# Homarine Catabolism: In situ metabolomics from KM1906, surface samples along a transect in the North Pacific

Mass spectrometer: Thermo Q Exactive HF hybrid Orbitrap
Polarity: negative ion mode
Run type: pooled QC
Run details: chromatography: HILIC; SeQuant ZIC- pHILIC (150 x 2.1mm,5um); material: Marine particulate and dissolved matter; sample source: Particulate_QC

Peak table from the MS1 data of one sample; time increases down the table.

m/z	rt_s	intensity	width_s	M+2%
136.936	727	6.9e4	8	-
283.630	727	6.3e4	10	-
474.146	727	6.0e4	7	-
194.004	728	1.3e5	10	-
383.973	729	1.9e5	11	-
203.067	729	1.0e5	16	-
134.046	729	9.8e4	25	-
473.282	729	9.6e4	26	-
157.086	729	7.2e4	7	-
120.056	730	2.4e5	23	-
273.038	730	2.1e5	10	-
171.067	730	2.0e5	9	-
105.045	730	1.9e5	9	-
136.051	730	1.9e5	9	-
118.040	730	1.9e5	12	-
133.051	730	1.6e5	18	-
187.061	730	1.1e5	14	-
96.008	730	1.0e5	23	-
149.046	730	9.3e4	14	-
560.876	730	8.1e4	11	-
205.071	730	6.2e4	9	-
121.051	731	2.3e5	4	-
87.008	731	1.5e5	140	-
212.235	731	8.3e4	22	-
231.045	731	6.1e4	9	-
229.048	732	1.5e5	14	-
221.066	732	8.1e4	19	-
91.029	733	3.7e5	10	-
306.050	733	2.9e5	11	-
65.013	733	2.6e5	6	-
81.045	733	1.7e5	12	-
148.051	733	1.6e5	20	-
66.008	733	1.6e5	10	-
429.125	733	1.6e5	13	-
122.035	733	1.3e5	17	-
93.008	733	1.3e5	10	-
124.050	733	9.4e4	13	-
94.029	733	5.8e4	5	-
163.062	734	1.8e5	9	-
65.997	734	1.2e5	6	-
187.097	734	9.0e4	13	-
108.019	734	8.9e4	9	-
294.888	734	6.9e4	25	-
364.889	735	2.5e5	59	-
503.162	735	1.9e5	26	-
134.035	735	1.8e5	33	-
159.067	735	1.2e5	13	-
246.146	735	9.6e4	18	-
113.023	735	8.9e4	47	-
289.908	735	8.7e4	75	-
146.071	735	7.9e4	8	-
160.051	735	6.7e4	12	-
186.933	735	5.4e4	7	-
287.911	735	2.1e5	56	-
84.008	735	1.1e5	35	-
274.104	735	9.4e4	10	-
61.036	735	6.6e4	35	-
130.040	737	2.1e5	19	-
131.035	737	1.7e5	8	-
366.886	737	1.2e5	69	-
212.131	737	9.9e4	8	-
216.921	737	7.8e4	11	-
144.056	737	7.3e4	10	-
134.864	737	5.6e4	11	-
63.961	737	5.4e4	14	-
148.112	737	8.2e4	68	-
270.898	737	5.9e4	18	-
212.016	738	1.2e5	81	-
379.082	738	9.3e4	34	-
207.050	739	1.2e5	21	-
146.024	739	8.8e4	31	-
414.876	739	7.2e4	12	-
158.126	739	6.4e4	18	-
312.899	740	1.3e5	26	-
93.018	740	9.0e4	12	-
61.017	741	1.2e5	4	-
166.956	741	7.4e4	21	-
61.017	742	2.6e5	13	-
192.988	742	6.7e4	10	-
129.018	743	2.0e5	17	-
293.891	743	1.2e5	24	-
109.941	743	1.0e5	57	-
358.880	743	9.3e4	24	-
61.001	744	2.4e5	22	-
212.133	744	1.1e5	20	-
184.937	744	9.8e4	77	-
235.121	744	9.1e4	50	-
179.055	744	6.4e4	18	-
276.932	744	6.3e4	9	-
377.086	745	3.1e5	23	-
120.037	745	1.4e5	12	-
65.997	745	1.3e5	11	-
81.045	745	1.3e5	17	-
102.026	745	1.2e5	10	-
249.970	745	7.9e4	65	-
243.049	745	7.8e4	26	-
172.830	745	7.4e4	9	-
74.024	745	7.0e4	9	-
300.904	745	6.8e4	10	-
99.008	745	6.3e4	50	-
290.906	745	6.1e4	22	-
206.163	745	6.1e4	7	-
365.889	745	6.0e4	24	-
348.869	745	5.9e4	5	-
87.044	746	3.8e5	92	-
85.028	746	1.7e5	44	-
316.045	746	1.1e5	11	-
221.066	746	9.5e4	12	-
198.053	746	8.3e4	10	-
143.070	746	7.8e4	15	-
157.086	746	7.7e4	18	-
73.028	747	3.6e5	122	-
397.113	747	8.9e4	12	-
258.038	748	1.4e5	10	-
481.095	748	1.4e5	9	-
227.033	748	1.0e5	26	-
118.022	748	5.7e4	8	-
145.051	749	3.1e5	7	-
82.029	749	2.2e5	9	-
82.040	749	1.7e5	7	-
86.024	749	1.7e5	8	-
65.013	749	1.6e5	19	-
123.055	749	1.4e5	16	-
110.035	749	1.4e5	10	-
66.008	749	1.1e5	13	-
122.035	749	1.1e5	21	-
107.043	749	9.9e4	9	-
473.082	749	9.9e4	15	-
111.055	749	9.4e4	11	-
94.029	749	6.7e4	13	-
323.029	750	2.8e5	16	-
606.074	750	2.1e5	10	-
388.122	750	2.0e5	9	-
99.019	750	6.3e4	8	-
416.146	751	3.0e5	17	-
212.131	751	1.2e5	84	-
374.127	751	8.3e4	10	-
499.171	751	7.2e4	9	-
411.108	751	6.9e4	7	-
168.835	751	6.8e4	6	-
94.996	751	5.3e4	11	-
171.138	752	1.6e5	19	-
665.214	752	1.5e5	29	-
355.153	752	1.5e5	13	-
143.034	752	7.2e4	11	-
276.988	752	6.6e4	7	-
525.170	753	1.1e5	12	-
325.184	753	7.4e4	15	-
151.039	753	6.5e4	17	-
111.019	753	5.6e4	8	-
103.039	754	1.1e5	38	-
233.078	754	8.2e4	11	-
215.082	754	7.6e4	14	-
275.125	755	2.2e5	10	-
112.984	755	7.0e4	27	-
117.928	755	6.5e4	24	-
170.009	756	2.1e5	12	-
205.035	756	1.8e5	9	-
227.029	756	8.4e4	10	-
192.998	757	1.0e5	12	-
399.046	757	8.1e4	8	-
144.974	757	7.1e4	45	-
451.122	758	1.4e5	13	-
193.035	758	1.3e5	17	-
193.071	758	1.1e5	8	-
293.176	758	6.5e4	29	-
459.112	758	6.1e4	13	-
396.865	758	5.8e4	10	-
161.008	758	5.5e4	11	-
96.984	759	2.2e5	156	-
135.035	759	5.7e4	5	-
827.266	760	9.0e4	15	-
212.235	760	7.5e4	12	-
90.970	761	1.5e5	70	-
114.935	761	9.5e4	40	-
135.970	761	7.6e4	35	-
206.163	761	6.6e4	15	-
146.024	761	6.5e4	10	-
134.864	761	5.8e4	9	-
437.128	763	8.2e4	13	-
242.176	763	5.5e4	5	-
421.075	764	2.9e5	15	-
221.060	764	8.8e4	12	-
185.003	765	1.2e5	11	-
270.898	765	6.6e4	10	-
256.914	765	6.0e4	12	-
458.840	765	5.3e4	8	-
170.832	767	8.1e4	11	-
273.157	768	1.7e5	17	-
346.056	768	1.7e5	21	-
232.130	768	7.4e4	13	-
61.017	769	1.2e5	43	-
157.051	769	7.7e4	17	-
203.067	769	7.5e4	11	-
211.278	770	1.1e5	61	-
136.936	770	7.5e4	23	-
143.070	770	7.1e4	15	-
159.011	770	6.2e4	6	-
181.013	771	1.5e5	13	-
87.044	772	3.1e5	29	-
